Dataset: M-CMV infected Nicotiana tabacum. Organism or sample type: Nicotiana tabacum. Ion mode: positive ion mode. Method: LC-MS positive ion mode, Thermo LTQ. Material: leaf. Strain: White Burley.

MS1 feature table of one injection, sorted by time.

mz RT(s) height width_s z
236.0 96 2.6e4 9 -
190.1 96 2.0e4 8 -
440.5 96 1.7e4 5 -
257.2 96 1.7e4 3 -
324.2 96 1.6e4 9 -
131.0 96 1.7e4 9 -
122.1 97 3.4e4 2 -
189.1 97 3.3e4 2 -
146.1 97 2.0e4 9 -
233.1 97 1.3e4 7 -
105.9 97 6.2e4 9 -
124.0 97 5.0e4 9 -
256.2 97 1.6e4 6 -
139.1 97 1.5e4 9 -
237.1 97 1.4e4 8 -
103.0 97 1.3e4 9 -
240.1 98 2.3e4 4 -
546.8 98 1.3e4 3 -
310.1 98 1.1e4 6 -
240.3 98 2.5e4 4 -
216.1 98 1.7e4 10 -
303.5 99 2.7e4 6 -
226.1 99 2.4e4 3 -
225.2 99 1.3e4 4 -
195.1 99 4.1e4 28 -
249.1 99 2.4e4 2 -
474.5 99 2.1e4 2 -
262.2 99 2.0e4 3 -
361.4 99 2.0e4 2 1
230.2 99 1.2e4 4 -
237.9 99 2.6e4 3 -
322.2 99 2.3e4 3 -
366.2 99 1.9e4 2 -
191.1 99 1.6e4 3 -
221.1 100 4.7e4 2 -
129.0 100 1.6e4 20 -
267.2 100 1.2e4 3 -
462.2 100 1.1e4 3 -
375.4 100 2.3e4 2 -
371.4 100 2.2e4 2 -
188.0 100 1.9e4 8 -
176.1 100 1.4e4 9 -
325.2 100 1.3e4 4 -
301.3 100 1.1e4 8 -
320.1 101 5.2e4 2 1
270.2 101 2.5e4 2 -
441.0 101 1.8e4 6 -
223.1 101 1.3e4 9 -
328.1 101 2.4e4 2 -
263.2 101 1.3e4 3 -
119.7 102 5.1e4 3 -
119.0 102 3.5e4 11 -
457.1 102 1.4e4 2 -
160.3 103 4.6e4 6 -
212.9 103 4.1e4 3 -
237.6 103 3.7e4 2 -
174.9 103 2.1e4 3 -
459.0 103 1.3e4 3 -
273.2 103 1.3e4 2 -
250.1 103 1.3e4 11 -
238.1 103 5.0e4 4 1
483.8 103 1.9e4 2 -
326.3 103 1.4e4 3 -
322.3 103 5.9e4 3 1
366.1 104 6.1e4 4 1
322.4 104 5.3e4 3 -
741.3 104 4.3e4 2 1
358.3 104 3.7e4 2 -
538.4 104 2.5e4 3 -
177.1 104 1.6e4 2 -
179.3 104 1.3e4 2 -
400.4 104 1.2e4 2 -
148.0 105 2.9e4 20 -
383.3 105 1.9e4 2 1
392.2 105 3.4e4 2 -
282.2 105 2.7e4 3 -
443.4 105 1.9e4 2 1
281.2 105 1.9e4 6 -
789.6 106 4.9e4 2 1
200.1 106 3.4e4 4 -
352.1 106 1.2e4 4 -
243.2 106 3.1e4 2 -
295.2 106 2.4e4 4 -
262.1 106 1.9e4 2 -
209.2 107 6.6e4 2 -
275.1 107 1.4e4 3 -
317.3 107 1.1e4 11 -
296.3 107 1.5e4 3 -
236.1 108 2.9e4 3 -
295.8 108 2.7e4 14 -
318.2 108 2.4e4 3 -
128.1 108 1.5e4 4 -
184.1 109 4.2e4 2 -
461.0 109 3.6e4 1 -
319.1 109 2.6e4 2 1
307.2 109 2.2e4 2 -
114.0 109 2.1e4 10 -
403.6 109 1.7e4 3 -
224.1 109 1.4e4 10 -
309.2 109 1.3e4 2 -
790.7 109 1.2e4 2 -
242.1 109 5.6e4 2 -
190.1 109 2.7e4 3 -
286.2 110 1.6e4 19 -
335.1 110 1.2e4 3 -
201.0 110 5.2e4 2 -
202.1 110 3.0e4 21 -
374.3 110 2.3e4 2 -
335.4 110 1.2e4 4 -
464.4 111 1.2e4 2 -
177.2 111 1.6e4 3 -
627.6 112 5.4e4 2 1
282.1 112 3.7e4 2 -
187.1 112 2.4e4 32 -
122.1 112 1.7e4 8 -
364.1 112 2.1e4 3 1
144.1 112 2.0e4 10 -
219.1 112 1.7e4 5 -
80.2 112 1.3e4 11 -
298.1 113 3.0e4 2 1
303.4 113 2.9e4 5 -
178.1 113 3.3e4 2 -
305.2 113 2.2e4 10 -
179.1 113 1.4e4 11 -
573.5 113 1.2e4 2 1
308.2 113 1.1e4 4 -
382.3 113 1.1e4 2 -
302.3 113 3.7e4 2 -
206.1 113 2.4e4 5 -
257.0 113 1.5e4 4 -
322.4 113 1.4e4 3 -
400.2 113 1.2e4 2 -
319.1 113 1.2e4 3 -
452.1 114 5.4e4 2 1
247.1 114 4.4e4 2 1
246.1 114 2.5e4 5 -
82.3 114 2.4e4 2 -
258.0 114 1.6e4 2 -
745.4 114 1.2e4 3 -
450.1 114 1.2e4 2 -
194.0 114 3.7e4 2 -
451.2 114 3.3e4 3 -
485.5 114 2.9e4 1 1
295.4 114 2.6e4 5 -
193.2 114 1.4e4 10 -
339.1 115 6.1e4 1 1
337.1 115 5.5e4 1 -
338.2 115 5.2e4 1 -
251.1 115 4.3e4 2 -
170.2 115 4.3e4 2 -
462.2 115 2.5e4 1 1
342.3 115 2.4e4 3 -
245.2 115 1.4e4 6 -
627.6 115 3.1e4 2 -
352.2 115 1.3e4 2 -
328.1 115 1.3e4 3 -
335.7 115 1.2e4 3 -
443.9 115 6.9e4 2 1
249.0 115 2.7e4 3 -
250.1 115 2.3e4 2 -
353.1 115 2.3e4 3 -
715.1 115 2.1e4 2 -
431.2 115 1.7e4 2 -
534.2 115 1.4e4 2 -
240.0 115 1.2e4 2 -
300.2 115 1.2e4 3 -
432.3 115 1.2e4 3 -
266.1 115 1.2e4 5 -
297.1 116 3.6e4 2 -
430.2 116 2.3e4 3 -
226.1 116 2.2e4 3 -
301.2 116 1.3e4 13 -
392.2 116 1.2e4 5 -
298.2 116 2.1e4 3 -
99.9 117 5.7e4 2 -
235.2 117 5.2e4 2 -
209.4 117 2.5e4 5 -
192.1 117 2.1e4 4 -
227.1 117 1.3e4 3 -
218.1 117 1.2e4 3 -
245.2 117 1.1e4 9 -
324.1 118 2.4e4 3 -
236.0 118 2.1e4 3 -
449.2 118 1.7e4 2 -
294.3 118 1.6e4 2 -
221.1 118 1.3e4 3 -
213.0 118 1.2e4 3 -
219.2 118 3.3e4 2 -
361.3 118 1.8e4 2 1
237.1 118 1.2e4 12 -
260.2 119 6.0e4 2 1
206.0 119 4.4e4 8 -
407.9 119 1.5e4 3 -
105.1 119 6.5e4 3 -
153.2 120 6.9e4 3 -
334.1 120 6.4e4 3 1
339.2 120 1.4e4 2 -
401.1 121 2.4e4 5 -
385.1 121 2.3e4 3 1
408.3 121 2.1e4 3 -
